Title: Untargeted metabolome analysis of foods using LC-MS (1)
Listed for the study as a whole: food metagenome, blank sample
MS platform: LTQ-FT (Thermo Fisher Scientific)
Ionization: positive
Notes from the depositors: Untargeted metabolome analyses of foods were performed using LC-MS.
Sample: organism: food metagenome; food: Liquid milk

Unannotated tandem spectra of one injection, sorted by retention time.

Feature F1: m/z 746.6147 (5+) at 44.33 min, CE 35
Mass | Relative intensity
----- | -----
461.006 | 228
496.458 | 97
587.487 | 85
660.810 | 194
676.451 | 79
685.695 | 738
703.034 | 164
703.652 | 952
782.834 | 91
831.751 | 187
832.445 | 125
880.933 | 477
914.108 | 499
920.536 | 456
921.562 | 234
937.744 | 999
991.693 | 78
1960.976 | 136
1963.305 | 79
1996.684 | 160
1997.593 | 355
1999.864 | 73

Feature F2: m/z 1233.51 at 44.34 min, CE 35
Mass | Relative intensity
----- | -----
360.816 | 98
474.430 | 84
584.352 | 78
611.445 | 269
685.767 | 173
694.438 | 72
863.719 | 115
876.741 | 176
993.854 | 153
1083.010 | 168
1165.463 | 192
1177.276 | 345
1216.550 | 498
1217.715 | 999

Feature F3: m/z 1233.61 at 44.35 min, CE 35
Mass | Relative intensity
----- | -----
834.803 | 295
893.257 | 698
1069.831 | 309
1094.449 | 190
1100.420 | 320
1105.841 | 999
1111.670 | 330
1142.510 | 985
1156.375 | 256
1158.867 | 180
1190.683 | 761
1201.628 | 207
1202.372 | 540
1203.041 | 197
1206.020 | 422
1207.412 | 207
1208.379 | 209
1211.025 | 204
1212.843 | 223
1213.465 | 395
1215.016 | 557
1219.336 | 183

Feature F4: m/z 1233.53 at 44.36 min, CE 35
Mass | Relative intensity
----- | -----
816.515 | 139
893.444 | 590
1021.144 | 94
1028.571 | 110
1103.699 | 104
1105.699 | 186
1132.981 | 120
1142.353 | 999
1150.792 | 553
1170.409 | 95
1172.986 | 236
1190.586 | 980
1192.068 | 103
1203.247 | 157
1204.256 | 112
1207.334 | 92
1209.932 | 189
1211.018 | 333
1211.988 | 100
1213.843 | 236
1215.507 | 107
1216.562 | 209

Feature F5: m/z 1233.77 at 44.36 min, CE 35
Mass | Relative intensity
----- | -----
691.403 | 160
762.132 | 466
893.415 | 272
894.591 | 105
1032.687 | 165
1056.246 | 105
1099.703 | 200
1106.189 | 128
1142.140 | 999
1142.826 | 545
1150.642 | 174
1174.114 | 314
1179.648 | 122
1186.057 | 113
1190.810 | 99
1191.885 | 471
1207.736 | 215
1208.823 | 149
1212.709 | 213
1213.992 | 199
1215.591 | 138
1218.601 | 208

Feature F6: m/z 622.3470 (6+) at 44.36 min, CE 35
Mass | Relative intensity
----- | -----
536.539 | 235
676.472 | 284
685.593 | 510
703.420 | 999
757.553 | 405
831.728 | 363
1893.842 | 267
1918.398 | 648
1920.154 | 351
1940.878 | 397
1946.417 | 342
1952.766 | 296
1964.261 | 306
1966.139 | 676
1969.781 | 562
1971.331 | 530
1981.204 | 494
1984.378 | 245
1992.501 | 340
1994.040 | 986
1995.635 | 444
1997.508 | 544

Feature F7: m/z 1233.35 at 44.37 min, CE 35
Mass | Relative intensity
----- | -----
395.371 | 245
503.319 | 111
762.574 | 156
845.226 | 114
874.498 | 131
1006.494 | 193
1142.431 | 421
1143.295 | 226
1172.813 | 373
1173.706 | 373
1179.883 | 248
1181.286 | 107
1187.043 | 750
1190.469 | 999
1195.144 | 134
1204.112 | 146
1207.479 | 582
1210.994 | 335
1212.550 | 177
1214.648 | 338
1215.502 | 168
1217.574 | 248

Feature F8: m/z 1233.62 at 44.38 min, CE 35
Mass | Relative intensity
----- | -----
733.319 | 106
762.241 | 278
893.588 | 153
910.487 | 80
969.504 | 75
1013.315 | 74
1099.814 | 324
1105.833 | 112
1142.396 | 435
1171.009 | 86
1178.877 | 126
1186.572 | 216
1187.242 | 170
1190.627 | 999
1191.701 | 100
1198.741 | 127
1203.181 | 129
1211.301 | 105
1212.825 | 357
1213.753 | 71
1215.611 | 187
1216.732 | 171

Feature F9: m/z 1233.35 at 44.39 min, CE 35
Mass | Relative intensity
----- | -----
395.847 | 262
716.057 | 478
774.252 | 583
877.281 | 600
889.687 | 306
919.905 | 280
973.553 | 502
977.618 | 249
984.868 | 999
1019.780 | 91
1070.177 | 143
1104.320 | 425
1133.906 | 928
1187.702 | 200
1190.398 | 690
1191.614 | 845
1192.741 | 239
1196.795 | 635
1203.125 | 898
1212.594 | 707
1214.601 | 347

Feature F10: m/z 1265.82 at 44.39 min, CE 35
Mass | Relative intensity
----- | -----
842.669 | 122
893.461 | 225
894.474 | 302
900.435 | 667
917.266 | 360
934.821 | 374
1019.089 | 260
1038.113 | 102
1039.709 | 79
1043.583 | 304
1070.558 | 441
1106.692 | 520
1169.460 | 999
1181.208 | 255
1195.298 | 211
1200.971 | 279
1212.293 | 470
1221.366 | 883
1230.831 | 299
1233.424 | 196
1237.743 | 125
1247.908 | 164

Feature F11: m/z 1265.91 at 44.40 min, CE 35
Mass | Relative intensity
----- | -----
807.512 | 148
808.134 | 209
864.162 | 165
933.786 | 150
981.828 | 320
1145.395 | 199
1151.644 | 999
1166.780 | 149
1188.303 | 194
1194.431 | 245
1204.725 | 193
1210.919 | 775
1219.885 | 175
1220.591 | 452
1221.327 | 249
1223.038 | 168
1229.593 | 161
1232.003 | 393
1232.937 | 169
1233.538 | 251
1237.382 | 174
1237.999 | 399

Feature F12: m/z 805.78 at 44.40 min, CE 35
Mass | Relative intensity
----- | -----
432.838 | 475
707.879 | 479
737.204 | 380
756.988 | 425
762.756 | 504
778.417 | 666
780.093 | 462
786.580 | 999

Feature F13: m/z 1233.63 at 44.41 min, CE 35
Mass | Relative intensity
----- | -----
554.585 | 189
754.809 | 723
758.732 | 495
829.395 | 816
1099.884 | 451
1106.979 | 689
1137.615 | 920
1148.604 | 545
1189.068 | 355
1206.480 | 675
1213.950 | 999
1222.559 | 339
1227.112 | 383

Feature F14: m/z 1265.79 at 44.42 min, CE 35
Mass | Relative intensity
----- | -----
807.662 | 346
939.111 | 494
1008.680 | 242
1016.436 | 269
1021.068 | 223
1032.655 | 205
1151.438 | 960
1152.279 | 202
1161.743 | 278
1168.124 | 310
1194.316 | 496
1204.592 | 307
1205.807 | 339
1210.828 | 688
1211.490 | 288
1212.448 | 274
1219.969 | 698
1220.627 | 999
1221.432 | 925
1232.097 | 476
1237.545 | 692
1249.429 | 226

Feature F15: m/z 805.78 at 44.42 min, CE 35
Mass | Relative intensity
----- | -----
496.552 | 588
727.702 | 999
762.608 | 705
778.511 | 719
786.283 | 990

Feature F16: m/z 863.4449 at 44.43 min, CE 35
Mass | Relative intensity
----- | -----
590.013 | 175
751.177 | 177
757.178 | 211
762.063 | 490
802.454 | 225
807.797 | 223
819.647 | 222
820.785 | 187
828.518 | 214
829.678 | 999
830.840 | 327
832.731 | 253
835.300 | 263
836.568 | 228
842.247 | 315
846.254 | 272

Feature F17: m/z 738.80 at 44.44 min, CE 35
Mass | Relative intensity
----- | -----
606.142 | 610
613.558 | 468
687.773 | 291
691.494 | 761
692.246 | 296
704.585 | 999
705.341 | 378
716.730 | 514
717.566 | 396
720.129 | 363

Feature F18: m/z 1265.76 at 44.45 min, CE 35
Mass | Relative intensity
----- | -----
863.641 | 110
907.935 | 104
928.248 | 161
972.929 | 76
1012.274 | 79
1054.516 | 146
1142.436 | 296
1151.452 | 233
1183.069 | 89
1188.548 | 83
1193.989 | 107
1194.658 | 252
1198.166 | 188
1210.772 | 465
1220.426 | 999
1228.796 | 166
1231.587 | 125
1232.465 | 421
1233.327 | 262
1237.476 | 122
1241.528 | 155
1242.719 | 249

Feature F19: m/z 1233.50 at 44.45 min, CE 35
Mass | Relative intensity
----- | -----
516.971 | 141
671.171 | 104
869.958 | 102
893.083 | 145
893.950 | 95
933.499 | 100
1007.359 | 254
1087.969 | 80
1098.727 | 494
1107.379 | 119
1129.363 | 153
1142.279 | 533
1142.986 | 403
1152.069 | 280
1168.087 | 159
1179.580 | 513
1190.607 | 999
1191.544 | 828
1194.543 | 143
1197.839 | 126
1213.035 | 500
1215.391 | 71

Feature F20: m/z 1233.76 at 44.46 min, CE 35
Mass | Relative intensity
----- | -----
638.448 | 92
927.373 | 125
1026.826 | 69
1032.530 | 89
1037.694 | 74
1075.383 | 89
1077.365 | 111
1093.773 | 75
1099.955 | 280
1133.211 | 73
1137.828 | 69
1142.408 | 999
1158.405 | 97
1180.337 | 70
1184.052 | 100
1187.019 | 84
1190.712 | 773
1191.983 | 166
1203.365 | 244
1209.063 | 73
1215.870 | 127
1216.676 | 106

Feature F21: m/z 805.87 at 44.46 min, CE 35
Mass | Relative intensity
----- | -----
606.078 | 439
638.507 | 355
690.588 | 244
691.482 | 243
704.849 | 389
707.712 | 222
713.407 | 213
753.611 | 393
757.107 | 273
760.310 | 255
765.361 | 283
777.721 | 213
778.513 | 312
780.888 | 225
786.465 | 999

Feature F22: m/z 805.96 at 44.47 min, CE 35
Mass | Relative intensity
----- | -----
704.810 | 525
730.620 | 277
734.233 | 270
751.260 | 605
753.894 | 337
754.626 | 259
755.956 | 260
777.266 | 396
778.375 | 774
786.534 | 999

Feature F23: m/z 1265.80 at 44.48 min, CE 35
Mass | Relative intensity
----- | -----
593.415 | 59
762.679 | 64
796.296 | 108
808.118 | 214
903.999 | 56
985.056 | 45
1020.734 | 90
1032.256 | 53
1068.339 | 55
1081.444 | 64
1106.758 | 154
1139.484 | 52
1152.229 | 69
1188.072 | 57
1220.155 | 999
1221.508 | 59
1225.721 | 148
1228.917 | 123
1237.316 | 320
1246.367 | 236
1248.092 | 218
1248.770 | 53

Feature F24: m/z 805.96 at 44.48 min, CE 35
Mass | Relative intensity
----- | -----
633.309 | 234
704.705 | 312
734.326 | 317
736.876 | 363
753.840 | 999
755.802 | 500
756.703 | 343
769.879 | 353
772.481 | 597
778.372 | 525
781.626 | 366
786.425 | 665

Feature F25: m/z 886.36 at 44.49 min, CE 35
Mass | Relative intensity
----- | -----
606.404 | 204
681.546 | 175
693.686 | 180
704.583 | 474
753.546 | 365
778.519 | 999
781.796 | 252
786.269 | 186
787.026 | 232
805.987 | 330
807.702 | 533
811.837 | 281
818.588 | 410
831.720 | 380
834.837 | 154
835.447 | 559
844.511 | 178
856.011 | 262
859.711 | 195
863.902 | 359
864.725 | 153
872.833 | 317

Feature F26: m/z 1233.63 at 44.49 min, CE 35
Mass | Relative intensity
----- | -----
584.626 | 69
716.633 | 76
847.771 | 69
893.234 | 142
933.472 | 111
1025.245 | 72
1077.890 | 86
1106.147 | 103
1127.671 | 150
1142.252 | 588
1142.856 | 277
1179.765 | 169
1187.030 | 90
1190.698 | 999
1191.652 | 113
1198.898 | 80
1203.330 | 266
1204.462 | 106
1209.124 | 117
1212.916 | 172
1215.387 | 159
1216.487 | 144

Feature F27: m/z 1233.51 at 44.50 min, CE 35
Mass | Relative intensity
----- | -----
327.360 | 42
547.156 | 67
639.720 | 79
740.205 | 61
824.734 | 39
826.135 | 71
873.038 | 51
889.341 | 22
923.094 | 83
989.665 | 80
1047.679 | 68
1077.555 | 120
1110.816 | 48
1198.770 | 199
1208.976 | 999
1209.881 | 137
1215.320 | 220
1217.376 | 54
1221.742 | 133

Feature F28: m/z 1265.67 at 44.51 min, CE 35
Mass | Relative intensity
----- | -----
537.339 | 82
763.899 | 115
912.648 | 89
1021.639 | 81
1059.192 | 110
1064.572 | 226
1082.326 | 505
1088.107 | 385
1152.424 | 91
1175.631 | 81
1189.108 | 999
1190.452 | 698
1191.991 | 153
1192.892 | 606
1216.595 | 756
1221.183 | 491
1225.973 | 208
1230.660 | 362
1234.825 | 245
1246.957 | 972
1247.734 | 178

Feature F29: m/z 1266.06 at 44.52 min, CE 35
Mass | Relative intensity
----- | -----
807.849 | 372
864.071 | 246
896.091 | 119
939.272 | 217
942.076 | 192
982.974 | 199
1032.609 | 134
1043.828 | 257
1134.875 | 111
1145.747 | 119
1151.317 | 434
1151.953 | 710
1179.028 | 104
1194.635 | 102
1210.962 | 999
1220.809 | 104
1223.095 | 161
1231.114 | 112
1232.135 | 202
1233.413 | 259
1237.831 | 277
1249.763 | 106

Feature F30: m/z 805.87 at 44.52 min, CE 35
Mass | Relative intensity
----- | -----
690.414 | 367
704.649 | 282
717.370 | 312
720.170 | 373
736.835 | 350
738.077 | 310
753.106 | 337
753.891 | 957
757.156 | 613
759.366 | 373
767.814 | 257
769.789 | 344
772.494 | 999
777.156 | 651
777.907 | 232
778.585 | 503
786.045 | 474
786.790 | 475

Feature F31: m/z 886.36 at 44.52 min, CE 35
Mass | Relative intensity
----- | -----
670.149 | 273
704.755 | 227
716.837 | 340
730.133 | 245
753.989 | 548
778.146 | 955
786.250 | 181
805.650 | 338
807.738 | 650
819.611 | 320
824.036 | 179
825.239 | 319
829.069 | 280
829.728 | 444
835.181 | 999
843.376 | 190
848.194 | 420
850.570 | 183
860.724 | 403
862.503 | 413
863.822 | 881
868.263 | 335

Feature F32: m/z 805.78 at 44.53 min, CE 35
Mass | Relative intensity
----- | -----
704.737 | 778
726.121 | 773
733.095 | 735
759.352 | 610
767.400 | 703
769.712 | 862
772.717 | 797
776.888 | 577
779.446 | 923
786.480 | 999
791.531 | 542

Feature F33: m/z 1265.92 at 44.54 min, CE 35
Mass | Relative intensity
----- | -----
864.025 | 257
941.754 | 103
942.406 | 116
982.794 | 227
1032.529 | 146
1130.091 | 113
1151.587 | 999
1170.918 | 131
1177.438 | 122
1189.971 | 96
1194.833 | 141
1204.878 | 409
1210.597 | 635
1211.492 | 312
1220.517 | 466
1223.392 | 184
1231.962 | 232
1233.051 | 538
1234.520 | 128
1237.627 | 244
1246.901 | 131
1249.457 | 205

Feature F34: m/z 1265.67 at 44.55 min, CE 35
Mass | Relative intensity
----- | -----
426.241 | 308
847.049 | 706
894.752 | 224
916.989 | 375
1161.971 | 289
1177.823 | 403
1182.580 | 427
1190.671 | 583
1209.707 | 946
1219.906 | 999
1240.895 | 844

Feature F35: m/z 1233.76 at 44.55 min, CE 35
Mass | Relative intensity
----- | -----
838.375 | 182
850.491 | 201
893.277 | 269
1032.465 | 199
1075.635 | 245
1100.306 | 333
1106.017 | 487
1106.834 | 182
1142.405 | 999
1147.695 | 217
1160.608 | 167
1186.125 | 195
1190.730 | 289
1191.691 | 261
1192.516 | 398
1202.997 | 351
1207.291 | 764
1212.741 | 183
1213.676 | 387
1216.174 | 685
1216.907 | 196
1218.452 | 173

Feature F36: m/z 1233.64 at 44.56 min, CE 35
Mass | Relative intensity
----- | -----
404.074 | 273
554.409 | 220
565.336 | 215
566.528 | 216
636.749 | 404
757.921 | 92
826.370 | 188
836.144 | 329
881.426 | 153
1021.807 | 380
1065.379 | 242
1100.014 | 291
1111.280 | 859
1119.067 | 699
1134.338 | 236
1191.697 | 141
1202.347 | 282
1204.332 | 557
1216.838 | 999

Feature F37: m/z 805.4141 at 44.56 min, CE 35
Mass | Relative intensity
----- | -----
605.970 | 854
704.571 | 493
711.300 | 768
732.504 | 497
734.493 | 501
737.869 | 500
740.740 | 658
756.907 | 832
772.336 | 718
781.250 | 619
786.840 | 999

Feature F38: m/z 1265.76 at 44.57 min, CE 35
Mass | Relative intensity
----- | -----
807.715 | 474
906.420 | 155
939.275 | 299
972.337 | 156
1043.877 | 157
1086.289 | 135
1093.435 | 151
1134.399 | 329
1145.617 | 268
1151.418 | 999
1208.004 | 132
1210.605 | 539
1211.585 | 295
1220.569 | 182
1221.551 | 300
1222.716 | 325
1227.496 | 167
1230.694 | 167
1232.000 | 335
1233.108 | 310
1237.819 | 588
1239.173 | 136

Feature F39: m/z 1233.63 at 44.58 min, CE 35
Mass | Relative intensity
----- | -----
428.293 | 98
596.919 | 262
802.200 | 87
1073.051 | 114
1077.830 | 201
1097.439 | 286
1134.767 | 378
1172.066 | 144
1197.927 | 411
1215.358 | 999
1215.995 | 260

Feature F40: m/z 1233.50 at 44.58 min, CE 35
Mass | Relative intensity
----- | -----
395.373 | 156
738.186 | 176
751.508 | 153
850.762 | 173
893.143 | 630
1009.095 | 154
1077.886 | 207
1107.182 | 362
1139.089 | 160
1142.376 | 314
1144.797 | 282
1145.730 | 335
1152.697 | 197
1162.510 | 744
1177.958 | 277
1190.635 | 875
1195.655 | 160
1197.115 | 230
1203.021 | 201
1205.778 | 212
1209.245 | 465
1216.366 | 999

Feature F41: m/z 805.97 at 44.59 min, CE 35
Mass | Relative intensity
----- | -----
606.122 | 246
655.807 | 428
704.505 | 714
730.451 | 632
734.984 | 312
749.337 | 417
753.820 | 649
756.708 | 646
778.363 | 716
782.645 | 378
783.881 | 242
786.609 | 999

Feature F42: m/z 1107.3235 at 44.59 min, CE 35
Mass | Relative intensity
----- | -----
636.607 | 282
919.131 | 436
965.388 | 273
1010.926 | 328
1032.543 | 359
1062.523 | 274
1089.662 | 999

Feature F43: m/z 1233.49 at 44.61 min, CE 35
Mass | Relative intensity
----- | -----
481.951 | 188
518.364 | 139
581.303 | 128
609.411 | 133
939.571 | 145
951.530 | 314
962.195 | 151
981.688 | 999
983.569 | 245
1030.728 | 174
1033.686 | 171
1035.602 | 220
1090.241 | 265
1106.499 | 318
1109.498 | 169
1117.493 | 604
1184.194 | 331
1201.720 | 306
1204.708 | 152
1208.763 | 575
1211.000 | 848
1215.404 | 854

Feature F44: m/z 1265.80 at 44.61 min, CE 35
Mass | Relative intensity
----- | -----
584.810 | 188
669.342 | 851
707.265 | 210
890.405 | 492
994.638 | 617
1151.679 | 431
1188.032 | 321
1195.620 | 457
1220.465 | 929
1226.845 | 999
1248.734 | 471

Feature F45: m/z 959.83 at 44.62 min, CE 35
Mass | Relative intensity
----- | -----
719.170 | 458
761.967 | 240
797.660 | 362
826.879 | 161
852.169 | 236
904.493 | 168
907.565 | 999
909.901 | 263
912.692 | 200
917.526 | 225
925.466 | 237
941.829 | 442

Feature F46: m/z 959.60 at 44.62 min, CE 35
Mass | Relative intensity
----- | -----
791.669 | 386
888.787 | 516
907.574 | 694
910.036 | 772
911.006 | 459
919.064 | 386
925.420 | 544
935.807 | 999
941.946 | 967

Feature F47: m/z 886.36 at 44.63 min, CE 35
Mass | Relative intensity
----- | -----
704.776 | 430
755.999 | 267
778.297 | 609
779.512 | 271
786.705 | 419
805.650 | 213
807.853 | 244
835.171 | 999
846.531 | 350
850.836 | 221
859.570 | 387
860.889 | 251
863.253 | 520
864.092 | 611
870.294 | 330

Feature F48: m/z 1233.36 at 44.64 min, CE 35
Mass | Relative intensity
----- | -----
354.020 | 217
610.598 | 180
636.642 | 229
710.788 | 258
773.773 | 818
788.534 | 313
942.289 | 800
991.559 | 233
998.470 | 313
1057.346 | 252
1065.048 | 242
1072.784 | 621
1112.729 | 375
1116.943 | 999
1118.265 | 600
1119.814 | 179
1123.838 | 534
1150.821 | 595
1167.500 | 915
1204.179 | 188
1210.065 | 856
1212.917 | 741

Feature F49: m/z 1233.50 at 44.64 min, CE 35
Mass | Relative intensity
----- | -----
400.427 | 217
453.210 | 337
717.862 | 108
810.990 | 380
845.977 | 133
901.317 | 244
983.825 | 511
989.039 | 115
993.622 | 320
1034.601 | 432
1079.456 | 252
1094.161 | 192
1113.239 | 124
1123.147 | 689
1124.038 | 999
1139.391 | 919
1165.511 | 90
1190.078 | 115
1192.270 | 151
1209.245 | 815
1211.471 | 157
1215.679 | 107

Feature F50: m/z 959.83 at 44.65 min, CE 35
Mass | Relative intensity
----- | -----
516.558 | 235
719.329 | 953
757.138 | 281
797.676 | 636
826.922 | 160
867.146 | 171
904.491 | 419
907.546 | 999
909.920 | 324
912.898 | 421
937.909 | 197
940.643 | 264
941.950 | 419
943.079 | 269

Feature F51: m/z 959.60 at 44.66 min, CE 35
Mass | Relative intensity
----- | -----
719.108 | 542
825.614 | 383
828.617 | 410
881.158 | 357
888.039 | 612
907.382 | 999
915.952 | 397
925.173 | 541
933.768 | 590
940.618 | 470
941.825 | 815
943.086 | 989

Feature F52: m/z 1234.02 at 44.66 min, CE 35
Mass | Relative intensity
----- | -----
638.745 | 77
850.779 | 119
884.716 | 66
893.246 | 68
1057.075 | 184
1063.247 | 172
1078.322 | 589
1079.235 | 72
1089.222 | 85
1127.605 | 78
1142.273 | 181
1166.823 | 69
1171.081 | 89
1184.902 | 76
1191.122 | 115
1202.544 | 94
1207.749 | 65
1209.181 | 92
1211.128 | 110
1213.129 | 206
1216.417 | 999
1217.144 | 114

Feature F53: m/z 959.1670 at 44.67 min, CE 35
Mass | Relative intensity
----- | -----
719.133 | 690
751.268 | 193
756.808 | 203
838.736 | 291
888.600 | 204
904.689 | 425
907.444 | 748
908.399 | 213
909.747 | 316
912.762 | 261
919.397 | 252
922.360 | 596
923.504 | 187
925.468 | 376
929.623 | 196
933.736 | 416
936.871 | 302
940.750 | 271
942.020 | 999

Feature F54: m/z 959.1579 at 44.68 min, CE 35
Mass | Relative intensity
----- | -----
719.347 | 426
797.133 | 381
887.683 | 250
888.791 | 618
903.430 | 253
904.573 | 999
906.258 | 253
907.482 | 800
929.645 | 460
934.149 | 625
936.211 | 362
937.012 | 246
938.998 | 421
941.846 | 856
942.787 | 365

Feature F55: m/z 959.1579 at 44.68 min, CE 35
Mass | Relative intensity
----- | -----
719.292 | 409
756.956 | 271
797.478 | 232
878.989 | 164
899.586 | 246
904.469 | 306
907.555 | 999
909.774 | 119
910.622 | 134
912.814 | 306
917.160 | 168
921.742 | 126
923.160 | 191
925.385 | 222
935.450 | 130
941.930 | 490
942.561 | 125

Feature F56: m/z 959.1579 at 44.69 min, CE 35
Mass | Relative intensity
----- | -----
719.133 | 368
720.038 | 108
756.981 | 164
797.488 | 166
839.437 | 109
851.091 | 90
888.135 | 120
903.228 | 144
904.605 | 326
907.583 | 999
908.605 | 114
912.724 | 266
917.100 | 163
922.634 | 101
925.520 | 393
933.545 | 105
937.175 | 160
938.891 | 94
940.668 | 165
942.120 | 812

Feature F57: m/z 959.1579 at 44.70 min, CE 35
Mass | Relative intensity
----- | -----
719.289 | 573
758.336 | 599
858.647 | 492
878.119 | 528
896.932 | 560
922.640 | 656
934.542 | 690
938.293 | 698
940.142 | 570
942.129 | 999
946.062 | 481

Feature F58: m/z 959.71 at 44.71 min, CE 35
Mass | Relative intensity
----- | -----
719.159 | 300
838.616 | 152
851.183 | 168
888.993 | 173
897.461 | 191
904.540 | 503
907.515 | 999
923.537 | 175
925.501 | 345
935.998 | 146
937.001 | 268
938.480 | 239
940.603 | 237
941.829 | 645
942.857 | 239
945.041 | 187

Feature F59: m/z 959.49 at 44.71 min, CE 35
Mass | Relative intensity
----- | -----
737.005 | 735
828.298 | 756
833.418 | 575
887.867 | 556
910.629 | 999
927.750 | 731
939.653 | 542
942.318 | 655

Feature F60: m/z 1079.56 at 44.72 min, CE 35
Mass | Relative intensity
----- | -----
362.191 | 13
619.994 | 20
700.273 | 15
845.374 | 14
871.272 | 15
875.581 | 27
909.665 | 15
920.221 | 35
972.385 | 24
977.404 | 21
984.860 | 14
985.937 | 147
986.749 | 41
997.284 | 12
1000.653 | 22
1007.485 | 16
1012.516 | 49
1013.191 | 19
1021.387 | 999
1022.225 | 151
1029.965 | 15
1030.589 | 21

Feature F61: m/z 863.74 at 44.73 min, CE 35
Mass | Relative intensity
----- | -----
707.719 | 352
719.255 | 935
751.200 | 324
757.043 | 507
770.965 | 342
777.964 | 368
786.737 | 999
797.624 | 420
810.080 | 469
819.209 | 313
821.149 | 430
829.822 | 319
830.677 | 343

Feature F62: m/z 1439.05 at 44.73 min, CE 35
Mass | Relative intensity
----- | -----
1374.963 | 200
1413.770 | 999

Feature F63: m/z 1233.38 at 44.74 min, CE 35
Mass | Relative intensity
----- | -----
510.143 | 116
540.626 | 263
577.143 | 119
611.209 | 241
861.527 | 213
879.510 | 153
921.496 | 160
933.726 | 142
934.463 | 117
1015.033 | 207
1030.923 | 171
1033.512 | 207
1145.266 | 813
1146.775 | 232
1175.228 | 424
1176.233 | 117
1189.045 | 433
1189.834 | 154
1196.306 | 999
1208.901 | 450
1214.601 | 586
1215.372 | 173
